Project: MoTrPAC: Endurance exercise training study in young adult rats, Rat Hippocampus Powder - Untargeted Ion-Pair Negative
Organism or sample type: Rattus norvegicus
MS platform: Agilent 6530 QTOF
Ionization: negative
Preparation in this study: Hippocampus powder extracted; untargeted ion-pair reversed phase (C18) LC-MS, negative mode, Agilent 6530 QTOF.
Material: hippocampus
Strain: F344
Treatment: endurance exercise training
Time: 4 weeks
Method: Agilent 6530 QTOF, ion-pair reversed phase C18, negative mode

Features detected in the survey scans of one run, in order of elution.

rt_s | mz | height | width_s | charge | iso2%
692 | 402.298 | 2.6e3 | 8 | 1 | -
693 | 59.014 | 2.5e3 | 22 | - | -
693 | 399.323 | 2.3e3 | 8 | - | -
693 | 339.302 | 1.3e3 | 14 | - | -
695 | 612.249 | 2.1e3 | 7 | 1 | -
696 | 132.924 | 3.5e3 | 34 | - | -
699 | 212.979 | 4.3e3 | 9 | - | -
700 | 477.184 | 3.4e3 | 7 | 1 | -
701 | 168.989 | 2.4e3 | 6 | - | -
705 | 571.855 | 1.6e3 | 30 | - | -
708 | 357.312 | 2.4e3 | 6 | - | -
709 | 822.134 | 2.1e3 | 8 | 1 | -
709 | 259.000 | 1.8e3 | 11 | - | -
709 | 395.148 | 1.1e3 | 45 | - | -
710 | 485.334 | 1.3e3 | 10 | - | -
711 | 316.921 | 1.8e3 | 33 | - | -
712 | 862.428 | 1.1e3 | 4 | - | -
715 | 339.301 | 4.2e3 | 9 | 1 | -
717 | 244.986 | 2.4e3 | 11 | - | -
717 | 509.191 | 1.2e3 | 10 | - | -
717 | 180.989 | 1.1e3 | 11 | - | -
718 | 343.260 | 1.4e3 | 8 | - | -
719 | 276.990 | 1.2e3 | 7 | - | -
720 | 911.765 | 1.5e3 | 35 | - | -
721 | 276.993 | 1.3e3 | 12 | - | -
722 | 1081.719 | 1.5e3 | 31 | - | -
723 | 112.986 | 1.5e3 | 26 | - | -
725 | 401.899 | 1.9e3 | 11 | - | -
725 | 741.810 | 1.7e3 | 35 | - | -
725 | 357.312 | 1.2e3 | 8 | - | -
726 | 486.877 | 1.6e3 | 12 | - | -
727 | 1141.343 | 4.0e3 | 6 | 1 | 31
727 | 432.272 | 3.5e3 | 9 | 1 | -
727 | 826.787 | 2.0e3 | 25 | - | -
727 | 1163.325 | 1.9e3 | 7 | 1 | 43
727 | 996.740 | 1.8e3 | 36 | - | -
727 | 1166.695 | 1.4e3 | 17 | - | -
728 | 656.832 | 2.0e3 | 29 | - | -
729 | 836.150 | 2.5e3 | 8 | 1 | 18
729 | 858.133 | 1.4e3 | 6 | - | -
